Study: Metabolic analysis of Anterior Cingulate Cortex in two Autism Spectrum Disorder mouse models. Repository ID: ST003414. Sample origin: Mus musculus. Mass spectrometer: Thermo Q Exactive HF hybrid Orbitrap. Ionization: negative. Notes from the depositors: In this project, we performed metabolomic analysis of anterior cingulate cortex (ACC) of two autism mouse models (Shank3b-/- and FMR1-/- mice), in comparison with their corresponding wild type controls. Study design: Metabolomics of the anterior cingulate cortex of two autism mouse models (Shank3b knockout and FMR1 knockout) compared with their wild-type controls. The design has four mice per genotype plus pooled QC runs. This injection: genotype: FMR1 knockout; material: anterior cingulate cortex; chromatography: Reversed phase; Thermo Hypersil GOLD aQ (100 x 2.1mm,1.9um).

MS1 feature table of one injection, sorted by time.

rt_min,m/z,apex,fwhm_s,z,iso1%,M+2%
1.22,245.044,1.0e6,4,-,-,-
1.22,199.938,9.6e5,4,-,-,-
1.22,218.995,9.4e5,3,-,-,-
1.22,265.021,8.8e5,4,-,-,-
1.22,124.992,7.8e5,3,-,-,-
1.22,116.973,7.1e5,5,-,-,-
1.22,449.950,5.7e5,4,-,-,-
1.22,205.018,5.6e5,3,-,-,-
1.22,280.996,5.3e5,5,-,-,-
1.22,596.947,5.1e5,5,-,-,-
1.22,346.973,4.6e5,4,-,-,-
1.22,314.098,4.6e5,4,-,-,-
1.22,220.992,4.4e5,3,-,-,-
1.22,161.995,4.2e5,4,-,-,-
1.22,433.115,4.2e5,3,-,-,-
1.22,300.082,3.2e5,3,-,-,-
1.22,282.120,3.0e5,3,-,-,-
1.22,125.005,3.0e5,5,-,-,-
1.22,427.993,2.8e5,3,-,-,-
1.22,352.054,2.8e5,4,-,-,-
1.22,160.015,2.7e5,3,-,-,-
1.22,487.102,2.3e5,3,-,-,-
1.22,644.032,2.3e5,3,-,-,-
1.24,277.074,1.2e6,2,-,-,-
1.24,174.003,1.1e6,7,-,-,-
1.24,265.048,9.3e5,3,-,-,-
1.24,272.087,9.2e5,3,-,-,-
1.24,115.022,8.6e5,5,-,-,-
1.24,251.033,8.3e5,4,-,-,-
1.24,329.088,8.1e5,4,-,-,-
1.24,267.007,5.9e5,5,-,-,-
1.24,281.023,5.2e5,4,-,-,-
1.24,325.126,5.2e5,3,-,-,-
1.24,455.030,4.6e5,4,-,-,-
1.24,288.061,3.7e5,4,-,-,-
1.24,213.050,3.3e5,5,-,-,-
1.24,146.059,3.1e5,4,-,-,-
1.24,249.054,3.0e5,4,-,-,-
1.24,256.092,3.0e5,5,-,-,-
1.24,304.080,2.7e5,4,-,-,-
1.24,330.072,2.3e5,4,-,-,-
1.24,176.010,2.3e5,3,-,-,-
1.24,172.002,2.1e5,5,-,-,-
1.24,279.017,2.1e5,5,-,-,-
1.24,262.001,1.7e5,4,-,-,-
1.25,286.103,9.6e5,4,-,-,-
1.25,271.104,9.0e5,7,-,-,-
1.25,162.958,6.5e5,4,-,-,-
1.25,148.981,6.1e5,3,-,-,-
1.25,224.958,5.5e5,4,-,-,-
1.25,296.017,4.3e5,3,-,-,-
1.25,302.077,3.8e5,3,-,-,-
1.25,131.083,3.5e5,6,-,-,-
1.25,282.001,3.0e5,3,-,-,-
1.25,258.060,2.9e5,3,-,-,-
1.25,329.111,2.9e5,7,-,-,-
1.25,164.955,2.8e5,6,-,-,-
1.25,243.061,2.6e5,3,-,-,-
1.25,270.108,2.6e5,4,-,-,-
1.25,299.099,2.0e5,4,-,-,-
1.25,390.103,2.0e5,3,-,-,-
1.25,167.044,2.0e5,5,-,-,-
1.25,191.995,1.8e5,5,-,-,-
1.25,146.083,1.4e5,3,-,-,-
1.26,246.039,1.1e6,4,-,-,-
1.26,186.039,8.0e5,6,-,-,-
1.26,232.024,7.7e5,4,-,-,-
1.26,309.069,2.9e5,5,-,-,-
1.26,344.917,2.5e5,3,-,-,-
1.26,416.003,2.1e5,3,-,-,-
1.26,406.077,2.0e5,3,-,-,-
1.26,513.979,2.0e5,3,-,-,-
1.26,290.089,1.8e5,3,-,-,-
1.26,173.982,1.8e5,3,-,-,-
1.26,223.983,1.3e5,3,-,-,-
1.27,200.034,1.1e6,6,-,-,-
1.27,205.964,9.3e5,5,-,-,-
1.27,216.029,7.8e5,5,-,-,-
1.27,294.030,7.4e5,6,-,-,-
1.27,157.012,7.3e5,5,-,-,-
1.27,253.031,7.0e5,5,-,-,-
1.27,269.005,6.9e5,5,-,-,-
1.27,351.009,6.6e5,4,-,-,-
1.27,158.008,5.8e5,4,-,-,-
1.27,230.045,5.8e5,5,-,-,-
1.27,366.983,5.6e5,5,-,-,-
1.27,448.987,5.5e5,5,-,-,-
1.27,181.072,5.5e5,5,-,-,-
1.27,464.960,5.2e5,3,-,-,-
1.27,325.043,4.4e5,5,-,-,-
1.27,186.018,4.3e5,7,-,-,-
1.27,303.989,4.1e5,5,-,-,-
1.27,423.020,4.1e5,4,-,-,-
1.27,298.933,4.0e5,8,-,-,-
1.27,202.013,3.9e5,5,-,-,-
1.27,433.012,3.7e5,3,-,-,-
1.27,483.969,3.6e5,4,-,-,-
1.27,335.035,3.5e5,3,-,-,-
1.27,401.966,3.5e5,4,-,-,-
1.27,204.966,3.2e5,4,-,-,-
1.27,189.000,3.2e5,4,-,-,-
1.27,172.986,3.1e5,5,-,-,-
1.27,407.046,3.0e5,4,-,-,-
1.27,385.992,2.8e5,5,-,-,-
1.27,499.943,2.7e5,4,-,-,-
1.27,382.957,2.7e5,3,-,-,-
1.27,505.024,2.7e5,3,-,-,-
1.27,478.997,2.4e5,3,-,-,-
1.27,546.963,2.4e5,3,-,-,-
1.27,412.884,2.1e5,4,-,-,-
1.27,323.030,2.0e5,3,-,-,-
1.27,229.026,2.0e5,288,-,-,-
1.27,282.037,1.6e5,4,-,-,-
1.28,170.044,9.9e5,9,-,-,-
1.28,151.062,4.3e5,5,-,-,-
1.28,127.997,2.6e5,12,-,-,-
1.28,257.113,2.5e5,4,-,-,-
1.28,139.985,2.1e5,5,-,-,-
1.28,271.965,1.7e5,5,-,-,-
1.30,255.108,6.2e5,4,-,-,-
1.30,188.021,4.9e5,4,-,-,-
1.30,203.995,3.8e5,4,-,-,-
1.30,438.031,3.7e5,4,-,-,-
1.30,271.082,3.5e5,6,-,-,-
1.30,140.989,3.2e5,6,-,-,-
1.30,337.055,2.6e5,4,-,-,-
1.30,141.010,2.3e5,8,-,-,-
1.30,315.072,1.9e5,5,-,-,-
1.30,113.025,1.9e5,9,-,-,-
1.32,241.093,1.2e6,4,-,-,-
1.32,577.046,1.2e6,5,-,-,-
1.32,310.115,1.1e6,6,1,14,-
1.32,561.072,1.1e6,5,-,-,-
1.32,365.118,1.0e6,5,-,-,-
1.32,214.024,1.0e6,5,-,-,-
1.32,250.022,8.9e5,5,-,-,-
1.32,265.996,7.7e5,5,-,-,-
1.32,247.001,7.6e5,6,-,-,-
1.32,287.077,6.9e5,4,-,-,-
1.32,474.050,6.2e5,6,-,-,-
1.32,225.100,5.9e5,8,-,-,-
1.32,411.103,4.9e5,4,-,-,-
1.32,307.115,4.7e5,4,-,-,-
1.32,257.088,4.5e5,4,-,-,-
1.32,419.048,4.5e5,4,-,-,-
1.32,291.007,4.2e5,5,-,-,-
1.32,273.062,4.2e5,4,-,-,-
1.32,643.076,3.9e5,4,-,-,-
1.32,247.064,3.6e5,3,-,-,-
1.32,260.049,3.2e5,4,-,-,-
1.32,394.004,3.1e5,6,-,-,-
1.32,323.088,3.0e5,4,-,-,-
1.32,199.046,2.8e5,5,-,-,-
1.32,497.042,2.7e5,4,-,-,-
1.32,425.994,2.6e5,4,-,-,-
1.32,741.053,2.0e5,4,-,-,-
1.32,563.031,2.0e5,4,-,-,-
1.32,296.027,1.8e5,6,-,-,-
1.32,194.055,1.6e5,4,-,-,-
1.32,385.955,1.5e5,4,-,-,-
1.32,236.066,1.5e5,10,-,-,-
1.33,295.034,1.0e6,4,-,-,-
1.33,326.017,1.0e6,6,-,-,-
1.33,256.024,9.9e5,4,-,-,-
1.33,226.070,6.7e5,3,-,-,-
1.33,659.050,6.1e5,4,-,-,-
1.33,351.153,5.6e5,4,-,-,-
1.33,675.024,5.3e5,4,-,-,-
1.33,593.020,5.1e5,4,-,-,-
1.33,376.072,4.5e5,6,-,-,-
1.33,246.004,4.2e5,6,-,-,-
1.33,347.999,3.4e5,6,-,-,-
1.33,757.028,3.1e5,4,-,-,-
1.33,152.045,3.0e5,6,-,-,-
1.33,204.980,2.8e5,6,-,-,-
1.33,493.016,2.8e5,3,-,-,-
1.33,280.104,2.3e5,6,-,-,-
1.33,298.151,2.3e5,6,-,-,-
1.33,690.999,2.2e5,4,-,-,-
1.33,344.979,2.0e5,5,-,-,-
1.33,329.005,1.9e5,4,-,-,-
1.33,590.002,1.9e5,5,-,-,-
1.33,441.959,1.5e5,5,-,-,-
1.33,556.054,1.5e5,5,-,-,-
1.33,409.979,1.4e5,5,-,-,-
1.35,588.001,6.6e5,6,-,-,-
1.35,220.083,5.8e5,6,-,-,-
1.35,521.972,5.7e5,6,-,-,-
1.35,603.975,5.7e5,6,-,-,-
1.35,119.035,4.8e5,6,-,-,-
1.35,572.027,4.5e5,6,-,-,-
1.35,141.047,4.4e5,10,-,-,-
1.35,244.975,3.7e5,5,-,-,-
1.35,685.979,3.6e5,6,-,-,-
1.35,405.993,3.1e5,4,-,-,-
1.35,308.017,3.0e5,4,-,-,-
1.35,168.019,3.0e5,5,-,-,-
1.35,426.982,2.9e5,5,-,-,-
1.35,670.005,2.5e5,7,-,-,-
1.35,474.018,2.5e5,3,-,-,-
